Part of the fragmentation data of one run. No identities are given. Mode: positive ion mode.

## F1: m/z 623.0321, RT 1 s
mzs = np.array([623.032,540.005,477.986,558.016,393.963,455.983,475.990,413.971,415.967,331.943,541.007,351.951,457.978,289.930])
intensities = np.array([100,82,28,25,17,17,16,10,9,9,8,6,6,5])

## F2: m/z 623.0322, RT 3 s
mzs = np.array([623.031,540.004,477.987,558.015,393.964,475.990,455.982,413.971,415.966,541.008,331.943,351.952,457.978,289.930])
intensities = np.array([100,76,29,26,16,15,14,11,10,9,9,5,5,5])

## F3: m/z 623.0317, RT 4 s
mzs = np.array([623.032,540.004,477.986,558.016,393.963,475.989,455.983,413.971,541.005,415.967,331.943,351.951,457.979,289.931])
intensities = np.array([100,77,26,22,15,14,13,10,10,9,7,5,4,4])

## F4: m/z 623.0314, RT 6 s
mzs = np.array([623.032,540.004,477.985,558.014,393.964,475.990,455.983,413.971,541.006,415.965,331.943,351.952,457.980,478.984])
intensities = np.array([100,74,29,23,15,15,14,10,9,8,8,7,5,4])

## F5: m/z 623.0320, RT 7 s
mzs = np.array([623.031,540.004,477.985,558.016,475.989,393.964,455.982,413.971,415.966,541.006,331.943,351.952,289.930,457.979])
intensities = np.array([100,79,28,24,16,15,13,11,10,9,8,7,5,4])

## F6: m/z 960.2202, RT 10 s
mzs = np.array([644.013,339.183,341.200,645.017,357.194,340.186,343.216,342.202,358.199,158.939,325.203])
intensities = np.array([100,76,20,18,11,11,7,6,6,2,2])

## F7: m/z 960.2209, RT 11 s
mzs = np.array([644.012,339.184,341.198,645.014,342.201,357.194,340.188,325.203,90.943,337.165,343.215,646.021,643.928,562.515])
intensities = np.array([100,70,23,21,15,12,12,4,3,3,2,2,2,2])

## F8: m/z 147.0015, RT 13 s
mzs = np.array([102.059,104.871,87.011,84.925,135.975,137.018,104.972,99.951,86.027,145.078,99.994,117.960,86.958,123.989])
intensities = np.array([100,60,57,50,49,44,43,39,35,34,33,32,31,28])

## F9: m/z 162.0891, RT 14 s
mzs = np.array([162.089,102.060,116.078,103.008,84.995,130.061,60.990,58.028,160.073,82.974,128.080,60.043,119.002,103.063])
intensities = np.array([100,19,6,4,2,2,1,1,1,1,1,1,1,1])

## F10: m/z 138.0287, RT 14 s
mzs = np.array([138.029,94.033,92.017,93.024,110.030,77.999,96.012,79.007,65.001,95.036,136.013,125.019,80.014,111.034])
intensities = np.array([100,52,38,14,12,10,7,5,4,4,3,3,2,1])

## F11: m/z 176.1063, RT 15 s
mzs = np.array([174.091,176.106,84.994,114.061,128.080,98.066,117.025,71.013,142.060,127.034,75.009,83.038,87.035,115.067])
intensities = np.array([100,53,46,27,15,13,10,9,7,7,7,6,5,5])

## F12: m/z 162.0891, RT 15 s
mzs = np.array([162.089,102.061,116.078,103.008,130.059,60.991,58.027,160.075,84.994,74.061,117.081,100.043,114.062,60.043])
intensities = np.array([100,21,7,3,2,2,2,1,1,1,1,1,1,1])

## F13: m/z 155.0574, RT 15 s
mzs = np.array([109.046,110.053,155.057,95.028,137.045,111.059,68.012])
intensities = np.array([100,66,48,20,13,9,4])

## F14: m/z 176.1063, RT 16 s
mzs = np.array([174.090,176.106,84.994,114.062,128.079,117.026,98.064,83.039,142.060,82.030,71.014,93.024,127.035,75.008])
intensities = np.array([100,46,42,30,22,19,13,12,8,7,7,6,6,6])

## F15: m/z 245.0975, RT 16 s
mzs = np.array([186.079,245.097,230.074,137.045,184.063,150.054,209.074,163.063,187.084,151.061,198.059,138.052,185.070,155.057])
intensities = np.array([100,45,29,25,24,19,14,12,9,9,8,8,7,7])

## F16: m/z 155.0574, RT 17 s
mzs = np.array([109.046,110.053,155.057,95.028,137.044,111.059,68.013,84.047])
intensities = np.array([100,62,46,21,10,9,3,3])

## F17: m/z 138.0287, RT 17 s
mzs = np.array([138.029,94.033,92.017,93.024,110.030,77.999,96.012,79.006,65.002,95.035,136.013,110.005,125.019,119.007])
intensities = np.array([100,50,36,16,15,12,10,8,5,5,4,4,4,3])

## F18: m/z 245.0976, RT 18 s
mzs = np.array([186.079,245.097,230.072,184.062,137.045,150.054,163.063,209.073,187.084,138.029,183.056,199.089,166.049,144.057])
intensities = np.array([100,46,28,27,21,20,12,11,9,8,7,7,7,7])

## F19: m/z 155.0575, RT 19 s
mzs = np.array([109.046,110.053,155.057,95.028,137.045,111.059,68.013])
intensities = np.array([100,61,50,19,13,8,3])

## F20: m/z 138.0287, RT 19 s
mzs = np.array([138.029,94.032,92.017,93.023,110.030,77.999,79.006,96.011,65.001,95.035,125.021,136.014,103.021,78.987])
intensities = np.array([100,44,29,12,10,9,7,6,4,4,3,2,2,2])

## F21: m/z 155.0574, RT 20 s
mzs = np.array([109.046,110.053,155.058,95.027,137.045,111.059,68.011])
intensities = np.array([100,66,47,16,13,4,3])

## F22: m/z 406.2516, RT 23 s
mzs = np.array([406.251,161.072,404.236,175.091,149.071,135.055,177.069,149.035,388.239,105.040,157.077,133.074,360.207,173.073])
intensities = np.array([100,46,38,35,35,30,29,27,27,26,26,26,25,25])

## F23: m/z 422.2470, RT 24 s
mzs = np.array([422.248,420.231,107.056,391.162,135.054,163.050,145.077,98.064,161.071,131.057,405.183,177.069,119.057,376.241])
intensities = np.array([100,39,36,36,36,33,32,31,28,27,27,24,24,22])

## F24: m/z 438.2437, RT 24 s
mzs = np.array([392.234,405.183,438.241,261.121,436.228,177.070,390.219,436.260,98.065,151.049,149.070,406.247,161.072,345.181])
intensities = np.array([100,98,73,68,63,54,54,54,49,45,42,42,41,41])

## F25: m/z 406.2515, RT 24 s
mzs = np.array([406.251,163.052,404.235,161.073,109.035,107.056,360.211,147.056,175.091,105.040,95.017,151.052,387.169,191.087])
intensities = np.array([100,56,54,49,45,45,37,37,35,34,33,30,30,30])

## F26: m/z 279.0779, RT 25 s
mzs = np.array([124.059,204.025,108.014,155.988,186.012,92.016,213.096,279.078,122.043,125.061,156.988,123.051,109.018,95.028])
intensities = np.array([100,55,53,49,33,27,23,14,9,6,4,4,4,3])

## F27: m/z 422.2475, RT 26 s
mzs = np.array([422.246,420.232,135.055,405.179,376.241,163.052,161.074,109.034,177.074,98.066,121.037,159.056,375.132,105.038])
intensities = np.array([100,51,44,41,36,34,31,31,29,27,26,26,25,24])

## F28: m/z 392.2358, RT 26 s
mzs = np.array([348.207,124.083,161.073,392.230,375.171,390.251,145.076,358.230,95.017,149.072,105.039,194.134,131.059,159.094])
intensities = np.array([100,95,94,86,70,69,67,62,59,53,50,49,49,48])

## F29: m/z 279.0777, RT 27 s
mzs = np.array([124.059,108.014,204.024,155.987,92.017,186.012,213.095,279.077,122.043,125.062,95.028,93.022,205.028,123.050])
intensities = np.array([100,65,48,45,33,33,21,10,10,5,5,4,4,4])

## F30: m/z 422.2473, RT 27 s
mzs = np.array([422.248,420.231,391.168,389.185,135.055,405.185,151.051,165.068,403.167,375.137,159.093,147.056,98.065,390.218])
intensities = np.array([100,91,50,37,35,35,34,34,30,30,29,29,28,28])

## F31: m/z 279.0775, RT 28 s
mzs = np.array([124.059,108.014,155.987,204.025,186.012,92.017,213.095,279.078,122.043,125.062,95.028,205.026,125.043,119.057])
intensities = np.array([100,69,49,46,29,29,22,13,9,6,5,5,5,4])

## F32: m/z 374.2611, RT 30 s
mzs = np.array([374.260,163.052,145.075,159.094,189.070,105.039,161.073,81.035,175.053,147.055,107.056,175.090,311.190,157.077])
intensities = np.array([100,12,11,11,10,10,10,10,10,10,9,9,9,9])

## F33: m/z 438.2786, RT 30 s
mzs = np.array([405.180,407.197,438.281,390.218,436.265,135.054,105.038,403.161,377.189,151.047,406.250,177.069,276.145,145.076])
intensities = np.array([100,46,41,38,34,29,27,27,26,25,23,21,21,19])

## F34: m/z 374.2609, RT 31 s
mzs = np.array([374.260,359.175,161.074,145.075,189.071,175.091,177.069,147.056,119.058,133.073,173.074,169.079,157.078,131.058])
intensities = np.array([100,24,9,9,8,7,7,7,6,6,6,6,6,6])

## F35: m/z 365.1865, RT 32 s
mzs = np.array([119.057,135.054,161.073,177.070,365.184,175.091,159.093,147.055,131.058,169.078,107.055,123.052,165.068,145.075])
intensities = np.array([100,93,79,75,74,73,72,72,69,68,67,66,66,64])

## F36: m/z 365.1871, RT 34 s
mzs = np.array([135.054,161.073,145.076,133.074,107.054,119.057,147.056,149.071,171.095,131.058,173.074,159.057,95.016,183.095])
intensities = np.array([100,93,80,76,74,73,71,70,70,69,62,58,58,58])

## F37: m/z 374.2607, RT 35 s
mzs = np.array([374.260,359.178,147.056,105.039,145.077,133.074,121.073,159.058,95.016,175.055,93.037,131.059,135.054,356.248])
intensities = np.array([100,56,39,36,31,29,28,25,25,24,23,23,22,22])

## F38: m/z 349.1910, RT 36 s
mzs = np.array([119.057,145.075,135.053,105.039,133.075,159.093,161.072,131.058,165.068,143.060,171.095,107.056,123.052,147.056])
intensities = np.array([100,88,84,83,76,76,74,74,68,66,62,59,58,57])

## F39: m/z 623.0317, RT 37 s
mzs = np.array([623.032,540.004,477.985,558.016,455.983,393.964,475.990,413.972,415.968,541.006,331.943,457.978,289.931,351.950])
intensities = np.array([100,80,29,27,16,16,15,11,10,9,8,5,5,5])

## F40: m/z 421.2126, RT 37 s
mzs = np.array([389.187,421.213,376.240,358.228,390.188,343.180,331.142,377.241,419.199,419.164,387.171,361.193,301.131,163.053])
intensities = np.array([100,56,54,31,19,15,13,13,11,11,9,9,7,7])

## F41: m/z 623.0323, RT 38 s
mzs = np.array([623.031,540.004,477.986,558.015,393.964,475.989,455.983,415.965,413.971,541.007,331.943,457.979,351.950,289.930])
intensities = np.array([100,82,27,25,15,15,14,10,9,9,8,5,5,4])

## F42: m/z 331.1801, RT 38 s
mzs = np.array([145.076,161.073,119.057,143.059,131.059,105.039,183.096,165.068,133.074,109.034,121.073,159.094,197.112,177.069])
intensities = np.array([100,95,80,76,71,68,67,67,63,62,61,60,58,57])

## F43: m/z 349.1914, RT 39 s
mzs = np.array([105.040,157.078,145.076,149.071,107.055,131.059,161.073,143.060,135.053,177.069,121.037,147.055,317.124,119.057])
intensities = np.array([100,86,84,81,81,80,76,76,75,74,72,70,67,66])

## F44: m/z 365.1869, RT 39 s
mzs = np.array([149.071,135.053,145.074,147.055,119.056,157.076,151.050,163.052,133.074,177.069,131.059,121.036,161.073,109.034])
intensities = np.array([100,94,85,85,83,75,72,70,69,67,66,62,62,60])

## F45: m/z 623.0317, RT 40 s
mzs = np.array([623.032,540.004,477.986,558.015,393.965,475.990,455.983,541.005,415.966,331.944,413.970,351.952,289.931,457.978])
intensities = np.array([100,77,30,26,17,15,14,11,10,9,8,6,6,5])

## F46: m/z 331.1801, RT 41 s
mzs = np.array([119.057,105.039,147.055,107.054,157.078,143.060,135.055,173.073,149.071,159.094,131.059,161.073,159.057,169.078])
intensities = np.array([100,97,91,86,84,82,81,76,75,72,64,61,60,59])

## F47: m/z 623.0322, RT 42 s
mzs = np.array([623.032,540.004,477.985,558.016,475.990,455.984,393.964,413.970,541.007,415.967,331.943,275.111,351.952,289.930])
intensities = np.array([100,76,29,25,18,16,15,10,10,10,9,9,6,4])

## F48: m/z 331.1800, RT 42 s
mzs = np.array([105.040,119.057,145.075,183.096,149.071,169.078,143.061,161.072,157.077,135.053,109.034,173.075,147.055,197.113])
intensities = np.array([100,99,95,86,85,80,76,73,72,65,58,57,57,55])

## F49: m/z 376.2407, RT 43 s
mzs = np.array([376.240,317.125,133.075,119.058,183.096,157.077,255.122,358.228,105.039,161.073,169.078,131.059,159.094,209.115])
intensities = np.array([100,30,21,20,19,19,19,17,17,17,16,16,16,15])

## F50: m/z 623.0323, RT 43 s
mzs = np.array([623.032,540.004,477.986,558.016,393.963,475.990,455.983,415.966,541.006,413.971,331.945,351.952,289.931,478.984])
intensities = np.array([100,75,28,24,16,14,14,10,10,9,9,5,5,4])

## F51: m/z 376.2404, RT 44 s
mzs = np.array([376.240,317.126,145.076,133.074,143.060,374.188,157.077,131.058,359.175,119.057,275.112,147.055,105.039,169.078])
intensities = np.array([100,42,34,29,26,26,25,25,25,23,22,22,20,20])

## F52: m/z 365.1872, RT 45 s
mzs = np.array([149.071,135.054,145.076,107.055,131.058,119.057,105.039,143.060,157.077,363.170,171.094,163.052,159.094,123.052])
intensities = np.array([100,99,94,88,88,84,80,76,71,71,70,68,65,61])

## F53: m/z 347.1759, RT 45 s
mzs = np.array([135.054,161.073,107.055,157.077,143.060,147.055,145.076,149.071,131.058,105.040,121.036,133.074,159.056,109.034])
intensities = np.array([100,87,79,74,73,71,70,69,67,61,61,60,56,55])

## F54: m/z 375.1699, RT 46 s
mzs = np.array([375.169,317.125,373.188,359.177,373.156,318.130,275.113,145.076,157.077,93.038,163.051,133.075,173.075,151.049])
intensities = np.array([100,88,41,16,14,11,10,9,8,8,8,7,7,7])

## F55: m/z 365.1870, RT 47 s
mzs = np.array([145.076,363.171,149.072,161.073,135.054,119.057,109.035,105.040,131.058,107.055,147.055,177.068,143.060,157.077])
intensities = np.array([100,85,82,76,71,70,70,70,66,66,65,64,60,56])

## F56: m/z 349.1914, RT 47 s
mzs = np.array([119.057,145.076,143.060,135.053,161.073,133.074,157.077,105.039,149.071,121.035,121.073,147.055,131.059,107.055])
intensities = np.array([100,85,82,81,75,74,70,69,66,60,59,58,57,56])

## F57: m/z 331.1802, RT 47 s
mzs = np.array([135.054,107.055,149.072,119.057,157.078,145.076,173.075,159.093,143.060,175.089,177.070,131.059,171.094,161.074])
intensities = np.array([100,89,88,82,79,73,73,71,69,66,62,60,56,54])

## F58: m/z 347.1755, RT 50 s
mzs = np.array([105.039,119.057,161.072,145.077,135.054,147.054,157.078,107.055,143.060,177.069,149.071,151.051,165.067,173.073])
intensities = np.array([100,100,99,99,85,81,74,72,71,70,70,69,67,65])

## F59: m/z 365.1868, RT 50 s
mzs = np.array([105.040,161.073,149.071,135.054,131.058,173.074,107.055,147.056,133.074,119.057,145.076,123.052,109.036,169.078])
intensities = np.array([100,90,88,85,76,75,74,71,70,68,65,61,59,58])

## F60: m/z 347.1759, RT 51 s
mzs = np.array([161.073,135.054,105.039,119.057,107.055,157.077,163.052,131.058,145.076,143.060,133.075,147.056,183.094,159.056])
intensities = np.array([100,100,99,96,87,82,78,75,74,71,70,69,64,62])

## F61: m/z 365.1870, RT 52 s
mzs = np.array([145.076,135.053,149.072,161.073,157.078,119.057,133.074,147.056,131.059,107.055,143.060,177.069,151.051,109.036])
intensities = np.array([100,89,82,82,82,77,77,76,73,72,68,66,64,62])

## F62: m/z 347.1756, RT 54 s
mzs = np.array([135.054,145.075,147.055,161.073,105.039,119.057,157.077,143.060,131.059,159.094,107.054,137.033,173.074,149.072])
intensities = np.array([100,93,86,86,84,83,71,69,67,67,67,66,66,65])

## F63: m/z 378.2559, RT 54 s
mzs = np.array([139.049,376.202,133.074,161.072,105.039,145.075,157.078,107.055,119.056,159.094,147.055,111.050,163.052,135.054])
intensities = np.array([100,59,51,42,38,36,35,35,28,28,26,26,25,25])

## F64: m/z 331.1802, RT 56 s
mzs = np.array([119.057,145.076,105.039,107.055,161.072,175.091,147.055,135.054,157.077,133.074,149.070,169.079,143.060,171.095])
intensities = np.array([100,92,81,76,76,74,71,69,68,66,61,61,58,54])

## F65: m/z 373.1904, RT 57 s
mzs = np.array([373.191,371.174,317.125,357.161,315.145,105.039,157.075,135.052,173.076,147.092,339.181,357.187,145.077,355.176])
intensities = np.array([100,57,27,9,9,8,8,8,8,8,6,6,6,6])

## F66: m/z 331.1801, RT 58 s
mzs = np.array([135.054,147.055,161.073,145.076,149.070,143.060,165.067,157.077,105.039,107.056,131.060,119.057,171.094,137.034])
intensities = np.array([100,88,82,81,80,71,69,68,67,66,63,57,56,53])

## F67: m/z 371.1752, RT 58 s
mzs = np.array([371.176,353.163,171.093,105.039,369.157,165.067,133.073,149.071,107.054,121.072,355.180,121.037,137.069,91.020])
intensities = np.array([100,9,9,9,8,8,7,6,6,6,6,5,5,5])

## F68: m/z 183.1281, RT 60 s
mzs = np.array([72.044,141.000,97.937,84.925,113.933,73.048,91.021,168.070,122.985,97.033,174.963,102.976,153.048,141.935])
intensities = np.array([100,32,17,15,15,13,12,11,11,10,10,9,8,8])

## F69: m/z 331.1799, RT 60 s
mzs = np.array([145.076,119.058,131.059,149.072,105.039,157.077,133.074,135.054,159.093,171.094,161.071,143.060,137.033,169.081])
intensities = np.array([100,85,82,81,81,81,81,80,75,65,57,57,54,54])

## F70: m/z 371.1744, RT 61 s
mzs = np.array([371.173,107.055,369.159,355.178,149.070,157.077,145.074,231.119,93.037,317.161,131.059,215.131,95.053,105.040])
intensities = np.array([100,12,11,10,10,10,9,8,8,8,8,8,8,7])

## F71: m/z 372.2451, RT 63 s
mzs = np.array([341.166,145.075,143.059,157.077,123.052,355.182,135.055,147.054,165.067,107.055,317.162,372.245,121.035,147.016])
intensities = np.array([100,94,93,92,91,91,82,79,75,73,71,71,68,64])

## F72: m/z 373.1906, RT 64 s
mzs = np.array([373.189,371.174,147.018,119.057,163.051,357.157,357.198,133.075,343.177,147.090,105.039,187.093,371.139,123.051])
intensities = np.array([100,44,8,7,7,6,6,6,6,5,5,5,5,5])

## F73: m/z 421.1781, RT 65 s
mzs = np.array([419.196,387.170,166.064,421.183,389.186,307.106,177.070,376.240,373.156,145.076,161.073,389.149,343.178,361.151])
intensities = np.array([100,84,62,62,61,33,28,27,27,27,26,26,25,25])

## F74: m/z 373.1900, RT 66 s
mzs = np.array([373.190,371.174,329.162,145.076,163.051,131.059,357.158,161.073,133.074,355.182,341.161,143.059,149.071,105.039])
intensities = np.array([100,55,10,9,8,8,7,6,6,6,6,6,5,5])

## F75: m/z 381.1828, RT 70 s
mzs = np.array([145.076,135.053,119.058,147.056,161.072,143.060,131.059,121.036,173.074,149.071,105.039,177.070,159.094,107.055])
intensities = np.array([100,95,86,80,77,75,74,73,71,69,68,61,61,55])

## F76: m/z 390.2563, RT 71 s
mzs = np.array([371.173,390.255,388.174,357.159,163.050,359.174,173.074,175.054,131.060,343.143,105.040,275.111,177.068,341.161])
intensities = np.array([100,98,77,72,64,62,62,60,58,58,55,54,48,48])

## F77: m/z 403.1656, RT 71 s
mzs = np.array([358.228,403.167,359.233,369.162,359.175,357.124,401.187,387.174,371.170,192.082,373.158,385.153,345.156,371.140])
intensities = np.array([100,27,22,14,9,9,9,7,7,7,7,6,6,5])

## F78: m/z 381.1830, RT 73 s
mzs = np.array([119.057,135.054,147.056,131.059,161.074,177.068,149.070,121.037,199.091,137.069,165.068,183.097,173.075,93.037])
intensities = np.array([100,86,71,68,66,56,53,53,52,52,51,51,50,49])

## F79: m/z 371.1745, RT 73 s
mzs = np.array([371.174,369.157,135.053,91.021,93.036,355.177,175.088,203.047,119.056,329.160,109.034,159.094,151.053,353.160])
intensities = np.array([100,24,14,11,9,9,9,9,8,8,8,8,7,7])

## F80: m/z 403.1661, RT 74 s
mzs = np.array([369.159,403.166,370.163,371.172,358.228,329.127,257.064,373.154,387.173,401.187,243.082,315.146,357.122,107.056])
intensities = np.array([100,19,19,12,12,10,9,8,8,5,5,5,5,4])

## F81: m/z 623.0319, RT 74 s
mzs = np.array([623.032,540.004,477.985,558.015,393.963,455.982,475.989,413.971,415.967,541.009,331.943,351.952,457.980,289.930])
intensities = np.array([100,82,31,27,19,17,16,12,12,9,8,7,6,4])

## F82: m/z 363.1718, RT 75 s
mzs = np.array([135.054,105.039,145.077,131.058,107.055,133.075,177.069,109.034,173.074,119.057,143.061,161.073,163.052,175.055])
intensities = np.array([100,96,93,85,83,81,81,80,80,76,73,73,72,71])

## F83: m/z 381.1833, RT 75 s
mzs = np.array([135.054,131.059,177.070,181.066,105.039,147.056,163.053,109.035,159.057,119.057,145.076,123.053,157.076,143.059])
intensities = np.array([100,95,91,88,86,85,80,69,68,67,67,65,65,64])

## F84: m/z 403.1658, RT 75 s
mzs = np.array([369.159,403.166,370.162,257.063,358.227,371.170,329.128,373.154,401.185,163.051,299.151,371.136,387.170,203.048])
intensities = np.array([100,18,18,12,9,7,7,6,6,5,5,5,5,5])

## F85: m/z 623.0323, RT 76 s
mzs = np.array([623.032,540.004,477.985,558.016,393.963,475.989,455.982,413.971,415.966,541.006,331.945,457.980,289.931,351.950])
intensities = np.array([100,81,29,24,15,15,12,10,9,8,7,6,5,4])

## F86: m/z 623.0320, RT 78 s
mzs = np.array([623.032,540.005,558.017,477.986,475.990,393.964,455.983,415.967,541.007,413.970,331.944,351.951,457.977,289.931])
intensities = np.array([100,77,25,25,16,13,13,9,9,9,8,6,4,4])

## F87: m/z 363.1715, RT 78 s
mzs = np.array([177.070,135.055,145.076,119.056,161.073,157.077,105.039,131.058,147.055,173.074,143.061,109.034,169.078,159.093])
intensities = np.array([100,83,78,71,66,66,59,57,54,51,48,48,48,47])

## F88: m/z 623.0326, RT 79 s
mzs = np.array([623.032,540.004,477.986,558.016,475.990,393.964,455.983,415.967,291.145,413.970,331.945,541.008,351.950,457.979])
intensities = np.array([100,76,27,24,15,15,12,11,11,11,9,8,6,5])

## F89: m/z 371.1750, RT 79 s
mzs = np.array([371.174,369.158,203.051,327.146,123.051,369.190,145.077,161.074,135.056,149.071,173.074,133.075,143.061,175.088])
intensities = np.array([100,11,11,10,8,7,7,6,6,6,6,6,6,6])

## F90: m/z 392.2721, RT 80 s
mzs = np.array([347.211,109.035,171.095,145.074,161.108,133.075,329.197,390.189,161.071,119.057,147.056,105.039,145.040,121.073])
intensities = np.array([100,49,48,44,40,36,35,34,32,30,30,29,29,28])

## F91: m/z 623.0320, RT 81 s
mzs = np.array([623.032,540.004,477.985,558.015,475.990,455.983,393.964,415.967,291.145,413.971,541.008,331.944,351.952,289.932])
intensities = np.array([100,85,30,27,16,16,16,11,11,11,10,8,6,5])

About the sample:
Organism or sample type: Sarcophyton glaucum
Acquired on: maXis
Preparation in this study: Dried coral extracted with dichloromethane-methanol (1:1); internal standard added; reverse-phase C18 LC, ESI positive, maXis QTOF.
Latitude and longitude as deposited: 7.27 N, 134.53 E
Material: soft coral tissue, dried
Extract: dichloromethane-methanol (1:1)
Genotype: clade D
Method: C18 reverse phase, ESI positive, maXis
Title: Sarcophyton coral samples from Palau
